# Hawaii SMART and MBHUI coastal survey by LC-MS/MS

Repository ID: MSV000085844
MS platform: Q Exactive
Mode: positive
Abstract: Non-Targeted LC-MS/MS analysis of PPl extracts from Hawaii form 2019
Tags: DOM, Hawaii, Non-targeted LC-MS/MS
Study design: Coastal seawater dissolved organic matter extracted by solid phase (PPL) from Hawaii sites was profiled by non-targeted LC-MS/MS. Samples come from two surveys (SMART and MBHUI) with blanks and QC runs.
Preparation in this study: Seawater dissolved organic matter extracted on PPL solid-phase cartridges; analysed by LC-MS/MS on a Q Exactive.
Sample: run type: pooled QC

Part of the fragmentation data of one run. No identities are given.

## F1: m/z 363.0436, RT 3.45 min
Ion m/z: 84.960 158.964 180.044 193.888 198.055 208.039 226.050 231.996 271.086 317.038 335.048 335.087 353.059 363.044
INTENSITY: 0.05 0.02 0.05 0.02 0.04 0.21 0.08 0.04 0.04 0.04 0.48 0.03 1.00 0.44

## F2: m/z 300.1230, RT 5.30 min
Ion m/z: 268.097 269.100 270.103 286.107 287.110 288.114
INTENSITY: 0.10 0.10 1.00 0.06 0.06 0.61

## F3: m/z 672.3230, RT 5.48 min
Ion m/z: 268.097 286.107 314.138
INTENSITY: 1.00 0.53 0.38

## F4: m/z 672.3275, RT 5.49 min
Ion m/z: 268.097 286.107 314.138
INTENSITY: 1.00 0.54 0.39

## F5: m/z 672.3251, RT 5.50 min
Ion m/z: 268.097 286.107 314.138
INTENSITY: 1.00 0.51 0.38

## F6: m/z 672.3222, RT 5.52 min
Ion m/z: 268.097 286.107 314.139
INTENSITY: 1.00 0.56 0.44

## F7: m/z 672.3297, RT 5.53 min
Ion m/z: 268.097 286.107 314.139
INTENSITY: 1.00 0.53 0.40

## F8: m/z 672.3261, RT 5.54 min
Ion m/z: 268.097 286.107 314.139
INTENSITY: 1.00 0.53 0.40

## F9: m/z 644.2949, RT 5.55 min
Ion m/z: 268.097 286.107 314.139
INTENSITY: 1.00 0.53 0.28

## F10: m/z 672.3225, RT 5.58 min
Ion m/z: 268.097 286.107 314.139
INTENSITY: 1.00 0.54 0.40

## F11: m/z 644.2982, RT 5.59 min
Ion m/z: 268.097 286.107 314.138
INTENSITY: 1.00 0.54 0.28

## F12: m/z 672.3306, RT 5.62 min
Ion m/z: 268.097 286.107 314.139
INTENSITY: 1.00 0.55 0.42
